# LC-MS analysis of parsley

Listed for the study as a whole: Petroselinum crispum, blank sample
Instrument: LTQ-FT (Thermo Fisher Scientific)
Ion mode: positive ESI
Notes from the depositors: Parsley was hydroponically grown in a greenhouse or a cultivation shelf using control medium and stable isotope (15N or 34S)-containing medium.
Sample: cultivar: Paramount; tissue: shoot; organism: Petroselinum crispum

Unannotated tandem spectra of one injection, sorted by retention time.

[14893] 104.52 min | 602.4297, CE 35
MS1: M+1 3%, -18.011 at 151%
mz <- c(583.5939, 584.5652, 510.4245, 509.3799, 508.4781, 566.3747, 352.7332, 451.3113, 222.0880, 348.1545, 443.3737, 392.6996, 521.4155, 330.3008, 403.6667, 288.2739, 522.4212, 370.4222, 527.5153, 221.0418, 365.1946, 282.2662, 310.2715, 302.3206, 421.2662, 464.5185, 495.5970, 354.4018)
intensity <- c(100, 89, 74, 64, 30, 30, 29, 27, 14, 12, 11, 10, 10, 10, 10, 9, 9, 9, 9, 8, 7, 7, 7, 7, 7, 7, 6, 6)

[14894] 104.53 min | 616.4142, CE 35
mz <- c(524.3810, 523.4177, 597.4649, 598.5894, 286.2965, 221.1513, 378.3812, 285.2416, 441.5264, 222.2362, 359.3108, 227.1625, 557.5992, 287.3336, 579.9695, 289.1932, 283.0905, 299.1809, 558.6675, 393.4716, 211.0455, 417.4427, 379.1859, 271.2602, 278.1402, 207.0070, 297.2108, 371.2851)
intensity <- c(100, 92, 79, 77, 31, 27, 22, 12, 12, 9, 9, 9, 8, 8, 7, 7, 7, 6, 6, 6, 6, 6, 6, 6, 6, 5, 5, 5)

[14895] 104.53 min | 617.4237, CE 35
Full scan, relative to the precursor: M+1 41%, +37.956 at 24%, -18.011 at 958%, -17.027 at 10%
mz <- c(600.5046, 599.4310, 287.1419, 526.2786, 286.2957, 467.2589, 581.4781, 538.6723, 391.3348, 312.7939, 309.2081, 300.2178, 379.4060, 582.5947, 221.1302, 365.3387, 392.4739, 537.2589, 229.2303, 415.4343, 226.0543, 472.2119, 225.1445, 261.2885, 183.0705, 227.1882, 189.2041, 375.4559)
intensity <- c(100, 99, 28, 25, 24, 18, 14, 12, 12, 12, 10, 10, 10, 9, 8, 8, 8, 8, 8, 7, 7, 6, 6, 6, 6, 6, 6, 6)

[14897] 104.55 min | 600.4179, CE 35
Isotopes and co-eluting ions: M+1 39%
mz <- c(581.4836, 507.4217, 221.2103, 582.4821, 563.4438, 377.3196, 441.4086, 281.3049, 525.4658, 359.3699, 364.3280, 493.4479, 209.1742, 299.1427, 417.3632, 233.2339, 207.0709, 401.3869, 287.3025, 541.5390, 373.3382, 415.3716, 361.3659, 247.2826, 390.9419, 508.4900, 223.1698, 237.1720)
intensity <- c(100, 87, 16, 16, 15, 11, 7, 6, 6, 5, 5, 5, 5, 5, 5, 4, 4, 4, 4, 4, 4, 4, 3, 3, 3, 3, 3, 3)

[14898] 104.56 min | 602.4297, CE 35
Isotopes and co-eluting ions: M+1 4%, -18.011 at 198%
mz <- c(584.5994, 583.6747, 510.4902, 509.3562, 451.3204, 353.3311, 326.1885, 390.3088, 348.1809, 305.2532, 272.1817, 570.5109, 508.1245, 300.3304, 551.7578, 522.5564, 223.1472, 247.2983, 545.5630, 375.3907, 323.3471, 193.1529, 401.1132, 269.2485, 322.0673, 420.4919, 456.4886, 239.1503)
intensity <- c(100, 88, 76, 61, 56, 45, 37, 30, 24, 20, 18, 16, 15, 14, 14, 14, 13, 12, 12, 12, 12, 12, 12, 11, 11, 11, 11, 11)

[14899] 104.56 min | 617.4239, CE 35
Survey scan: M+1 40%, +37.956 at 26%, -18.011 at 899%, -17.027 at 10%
mz <- c(600.6076, 599.5637, 286.2393, 467.2961, 582.4988, 221.1941, 287.2270, 581.6476, 526.9661, 550.8315, 538.4786, 366.2175, 525.4172, 559.7477, 309.2650, 379.2497, 392.3339, 486.4977, 443.7763, 380.4695, 391.1671, 271.2934, 221.9080, 575.8255, 419.4040, 313.2783, 474.1882, 365.3463)
intensity <- c(100, 86, 28, 19, 17, 14, 14, 13, 11, 11, 8, 7, 7, 6, 6, 6, 6, 5, 5, 5, 5, 5, 5, 5, 5, 5, 4, 4)

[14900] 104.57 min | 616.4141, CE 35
mz <- c(523.3950, 524.4648, 598.5461, 597.4434, 286.2590, 221.1152, 313.3014, 377.2282, 378.3478, 233.2371, 287.2943, 465.4549, 247.2293, 389.2883, 223.2648, 315.2975, 197.2470, 222.1883, 580.3771, 209.1499, 312.2551, 439.4432, 173.0854, 361.3649, 283.0050, 203.1362, 207.0617, 363.9368)
intensity <- c(100, 99, 75, 67, 28, 23, 15, 15, 12, 12, 12, 11, 10, 8, 8, 8, 8, 8, 8, 8, 7, 7, 7, 6, 6, 6, 6, 6)

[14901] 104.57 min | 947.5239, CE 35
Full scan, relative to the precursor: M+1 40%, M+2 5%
mz <- c(669.3425, 697.4783, 670.4754, 698.5553, 785.5369, 887.7664, 915.8182, 901.9527, 803.9153, 890.6667, 929.6216, 861.8541, 902.7867)
intensity <- c(100, 35, 22, 8, 5, 4, 3, 3, 3, 3, 2, 2, 2)

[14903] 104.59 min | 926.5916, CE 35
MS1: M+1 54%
mz <- c(792.6500, 910.2250, 648.4807, 909.4906, 868.6385, 891.7375, 477.2474, 865.8194, 775.7421, 745.7021, 725.7528, 869.6177, 781.3493, 472.8804, 589.5611, 585.8402, 669.5762, 671.1973, 529.5927, 657.5727, 649.5020)
intensity <- c(100, 39, 38, 35, 30, 24, 23, 22, 21, 17, 17, 16, 14, 14, 14, 13, 12, 12, 10, 10, 10)

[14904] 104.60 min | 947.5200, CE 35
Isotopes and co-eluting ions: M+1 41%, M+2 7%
mz <- c(669.4057, 697.4841, 670.4687, 698.4273, 785.3847, 930.5687, 901.6779, 885.4299, 653.6129, 651.8419)
intensity <- c(100, 26, 17, 9, 4, 3, 3, 2, 2, 2)

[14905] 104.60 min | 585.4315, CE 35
mz <- c(567.4780, 566.4625, 492.3305, 493.5546, 337.2732, 461.4351, 511.5427, 446.3699, 548.4876, 475.4977, 428.3745, 335.3416, 354.3284, 444.4455, 207.2545, 568.4133, 395.4781, 323.2829, 336.1876, 347.3826, 474.4422, 275.2796, 183.0518, 429.3900, 211.2425, 209.1835, 551.6160, 199.1143)
intensity <- c(100, 64, 50, 29, 13, 12, 11, 10, 10, 10, 10, 9, 9, 8, 8, 8, 8, 7, 7, 7, 7, 7, 7, 7, 6, 6, 6, 6)

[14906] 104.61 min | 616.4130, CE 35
mz <- c(523.4037, 524.5369, 598.4037, 597.5077, 286.2635, 221.1122, 287.3153, 246.8789, 580.5770, 233.1734, 407.3531, 579.5958, 377.2841, 378.1782, 417.4098, 263.2159, 359.2448, 312.2638, 313.2137, 353.4212, 209.1234, 311.2089, 327.1833, 238.2139, 293.3266, 181.2114, 261.2457, 260.2482)
intensity <- c(100, 86, 77, 61, 40, 28, 28, 10, 10, 10, 10, 9, 9, 9, 8, 8, 8, 8, 7, 7, 7, 7, 7, 7, 6, 6, 6, 6)

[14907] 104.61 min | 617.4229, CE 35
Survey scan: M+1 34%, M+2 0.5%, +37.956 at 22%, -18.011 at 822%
mz <- c(600.5215, 599.5089, 467.3164, 221.2157, 581.5265, 526.6022, 525.6616, 313.3353, 582.4822, 560.3766, 291.2709, 203.1992, 472.8934, 236.0751, 271.1327, 517.6647, 300.2553, 572.3330, 564.6929, 516.6682, 524.0696, 348.4261, 601.7797, 555.6581, 571.3804, 275.2108, 213.1998, 233.0658)
intensity <- c(100, 55, 27, 19, 14, 13, 12, 12, 9, 9, 8, 7, 7, 6, 6, 6, 5, 4, 4, 4, 4, 4, 4, 4, 4, 4, 4, 4)

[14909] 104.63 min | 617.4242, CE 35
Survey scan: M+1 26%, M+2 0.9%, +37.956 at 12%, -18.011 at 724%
mz <- c(599.5565, 525.5481, 598.8818, 221.1445, 523.4214, 524.4202, 581.5183, 222.0980, 559.2484, 391.3516, 203.1581, 209.1384, 467.5422, 431.4727, 225.2747, 197.1070, 519.6020, 365.3136, 280.9554, 178.0762, 191.2227, 220.1742, 361.2582, 250.9484, 343.3426, 257.1655, 377.4104, 465.7192)
intensity <- c(100, 43, 40, 27, 22, 19, 15, 10, 8, 8, 8, 7, 7, 7, 7, 6, 5, 5, 5, 4, 4, 4, 4, 4, 4, 4, 4, 4)

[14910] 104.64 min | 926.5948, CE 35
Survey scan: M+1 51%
mz <- c(909.5906, 868.1531, 868.8036, 858.8375, 897.3464, 793.5403, 607.3978, 859.6301, 865.6984, 771.0973, 791.8082, 585.4909, 792.4434, 473.8167, 654.0626, 579.7092, 881.7449, 385.2121, 573.7644)
intensity <- c(100, 54, 43, 31, 30, 29, 27, 25, 24, 23, 22, 22, 21, 20, 20, 20, 20, 16, 14)

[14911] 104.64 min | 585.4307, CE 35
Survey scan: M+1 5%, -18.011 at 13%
mz <- c(567.4843, 492.2693, 566.4408, 493.4286, 446.3708, 428.3699, 337.3376, 511.5302, 281.2781, 461.4286, 444.3715, 475.4744, 303.3354, 309.3273, 474.4307, 221.0670, 225.2636, 223.1794, 197.1389, 354.2864, 319.3392, 551.5463, 395.4667, 211.2310, 209.1855, 441.4241, 199.2059, 195.1307)
intensity <- c(100, 87, 76, 45, 18, 18, 17, 17, 15, 14, 14, 14, 14, 13, 13, 13, 13, 12, 11, 11, 11, 11, 11, 11, 10, 10, 10, 10)

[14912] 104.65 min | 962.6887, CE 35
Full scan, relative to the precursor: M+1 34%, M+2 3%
mz <- c(903.7954, 944.5934, 701.7805, 433.3729, 859.0443, 919.6160, 874.6130, 633.5835, 930.2142, 915.6590, 605.3439, 513.6147, 918.7813, 704.8302, 853.7535, 684.3424, 669.7048)
intensity <- c(100, 77, 76, 73, 58, 49, 45, 45, 45, 45, 42, 38, 38, 34, 31, 31, 23)

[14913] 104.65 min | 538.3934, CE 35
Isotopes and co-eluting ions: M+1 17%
mz <- c(282.3160, 299.2804, 520.7043, 507.2896, 519.9741, 282.9460, 521.5117, 192.1940, 506.3732, 494.4662, 394.0150, 509.9247, 467.4903, 491.8293, 325.3441, 255.2560, 333.3573, 355.0058, 489.1832)
intensity <- c(100, 90, 72, 64, 55, 29, 25, 18, 17, 13, 13, 12, 11, 11, 11, 10, 8, 8, 7)

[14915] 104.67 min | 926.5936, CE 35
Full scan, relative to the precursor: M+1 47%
mz <- c(867.5223, 869.0716, 793.8748, 909.6094, 669.4739, 595.4018, 908.8240, 841.8229, 607.4954, 639.1891, 762.7278, 776.4708, 557.3874, 899.4609, 745.0997, 647.7620, 340.8198, 734.4907, 610.4653, 792.7035, 824.4772)
intensity <- c(100, 81, 57, 55, 46, 45, 44, 38, 33, 28, 28, 28, 26, 26, 24, 24, 22, 21, 21, 19, 19)

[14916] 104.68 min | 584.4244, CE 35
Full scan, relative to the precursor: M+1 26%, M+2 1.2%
mz <- c(567.4833, 492.2858, 566.4572, 493.4978, 337.3822, 475.5087, 548.7341, 474.4870, 323.2568, 281.2473, 429.5208, 251.2546, 446.3695, 275.2007, 222.2838, 441.4401, 321.3347, 444.4597, 303.2979, 354.2692, 428.3798, 233.1750, 221.1588, 235.1825, 277.2877, 461.5109, 347.3561, 319.3299)
intensity <- c(100, 80, 74, 44, 19, 19, 13, 13, 12, 12, 12, 12, 12, 11, 11, 10, 10, 10, 10, 10, 10, 10, 9, 9, 9, 9, 9, 9)

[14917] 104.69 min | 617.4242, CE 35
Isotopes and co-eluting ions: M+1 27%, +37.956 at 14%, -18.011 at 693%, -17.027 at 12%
mz <- c(599.5954, 598.9464, 581.6441, 221.1327, 525.3752, 523.4254, 207.1945, 391.3167, 286.3131, 225.1419, 377.3962, 524.5771, 247.1824, 537.4997, 543.4329, 558.8911, 271.0416, 427.3672, 319.3507, 392.8295, 530.5483, 299.1496, 389.4567, 474.3501, 352.3809, 573.3625, 181.1245, 226.0041)
intensity <- c(100, 60, 48, 28, 23, 22, 19, 17, 14, 12, 11, 11, 10, 9, 8, 8, 7, 7, 6, 6, 6, 6, 6, 6, 5, 5, 5, 5)

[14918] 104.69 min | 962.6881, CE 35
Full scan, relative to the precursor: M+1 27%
mz <- c(800.2856, 667.4401, 851.5949, 477.3368, 886.7614, 881.5254, 835.7465, 622.5512, 739.3696, 677.4509, 397.3936, 913.2469, 715.3866, 619.1801, 330.9601, 714.6733)
intensity <- c(100, 71, 69, 63, 62, 58, 51, 51, 44, 40, 40, 37, 31, 30, 30, 26)

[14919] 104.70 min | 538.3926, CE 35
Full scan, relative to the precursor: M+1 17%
mz <- c(282.3104, 507.4881, 521.3343, 519.9038, 182.1704, 506.6944, 313.7195, 491.8892, 284.6866, 464.4665, 495.6695, 214.2499, 520.6885, 230.9644, 446.0710, 505.0797, 477.5428, 311.1423, 504.2820, 298.3203, 480.2180, 366.0903)
intensity <- c(100, 28, 18, 17, 16, 13, 13, 9, 9, 9, 8, 7, 7, 7, 7, 7, 6, 6, 5, 5, 5, 5)

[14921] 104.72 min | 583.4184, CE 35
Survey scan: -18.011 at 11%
mz <- c(565.5093, 564.6606, 491.3167, 167.1324, 547.4462, 509.3588, 427.3930, 263.2849, 221.0513, 409.4780, 375.3358, 445.4744, 425.0491, 293.1594, 402.9039, 191.1167, 533.2891, 249.3147, 235.0310, 275.2171, 414.4152, 423.4736, 213.2326, 551.1447, 357.3868, 279.2531, 346.3559, 529.3757)
intensity <- c(100, 29, 21, 17, 16, 11, 10, 9, 8, 8, 8, 7, 6, 5, 5, 5, 5, 5, 5, 5, 4, 4, 4, 4, 4, 4, 4, 4)

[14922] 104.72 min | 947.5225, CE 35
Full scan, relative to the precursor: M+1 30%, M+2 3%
mz <- c(669.4278, 697.4265, 928.7899, 653.5620, 930.0491, 801.0186, 880.3124, 655.4997, 629.3158, 918.0443, 887.0969, 855.8290, 600.3528, 641.2642, 608.3138, 752.5401, 523.4044, 479.6965, 812.2238, 773.5429, 766.7857, 397.3246)
intensity <- c(100, 50, 11, 9, 6, 5, 4, 4, 4, 4, 4, 4, 3, 3, 3, 3, 3, 3, 3, 2, 2, 2)

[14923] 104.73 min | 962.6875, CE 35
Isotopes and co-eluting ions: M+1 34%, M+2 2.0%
mz <- c(944.5634, 794.4131, 903.8740, 883.4360, 384.1398, 529.5339, 912.7606, 684.6357, 918.6822, 651.6237, 735.7720)
intensity <- c(100, 71, 65, 51, 49, 49, 46, 46, 42, 42, 27)

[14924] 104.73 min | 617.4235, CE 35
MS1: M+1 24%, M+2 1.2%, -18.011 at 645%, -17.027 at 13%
mz <- c(599.5773, 581.5690, 525.5186, 221.1461, 598.5920, 524.6795, 559.5612, 313.3849, 389.1356, 235.2473, 249.2107, 222.2754, 535.2515, 357.0125, 299.1013, 465.3472, 377.2171, 557.5944, 273.1780, 574.5864, 499.4026, 391.3563, 351.2930, 517.5387, 412.7726, 563.9199, 515.2947, 220.0945)
intensity <- c(100, 22, 22, 18, 15, 14, 12, 9, 8, 8, 7, 7, 6, 6, 6, 6, 6, 5, 5, 5, 5, 4, 4, 4, 4, 4, 4, 4)

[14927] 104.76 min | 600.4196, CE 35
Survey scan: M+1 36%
mz <- c(582.4960, 583.4905, 508.4642, 509.5297, 221.1711, 352.3134, 207.1652, 353.2833, 222.2060, 299.2002, 521.6658, 389.4735, 520.5325, 507.3980, 481.6509, 366.4196, 565.6155, 287.3047, 312.3510, 392.3649, 445.4764, 238.0844, 274.2768, 175.1421, 209.1404, 220.0993, 378.0838, 379.3156)
intensity <- c(100, 74, 56, 37, 28, 26, 14, 13, 10, 9, 9, 9, 9, 8, 8, 8, 7, 7, 7, 6, 6, 6, 6, 6, 5, 5, 5, 5)

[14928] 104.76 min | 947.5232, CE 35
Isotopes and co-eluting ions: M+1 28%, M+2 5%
mz <- c(669.3243, 697.3763, 566.6830, 926.6396, 785.7442, 745.9455, 929.5344, 581.4406, 549.6351, 757.4979, 799.5685, 795.8041, 637.1701, 275.2143, 525.7062, 597.1270, 703.7084, 715.4977)
intensity <- c(100, 49, 11, 5, 4, 4, 4, 4, 4, 4, 3, 3, 3, 3, 3, 3, 3, 3)

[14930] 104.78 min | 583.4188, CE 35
mz <- c(565.5750, 564.6214, 403.3062, 547.5936, 167.0457, 491.4127, 291.2314, 509.4521, 209.0230, 444.6762, 533.6133, 247.0763, 191.1666, 221.0362, 415.3160, 404.3231, 431.1013, 534.6408, 413.5032, 233.2280, 211.2145, 343.2560, 181.2117, 537.6214, 409.3204, 435.4160, 535.6323, 469.6607)
intensity <- c(100, 24, 22, 15, 15, 14, 8, 8, 8, 8, 7, 7, 7, 7, 7, 6, 6, 6, 6, 5, 5, 5, 5, 4, 4, 4, 4, 4)
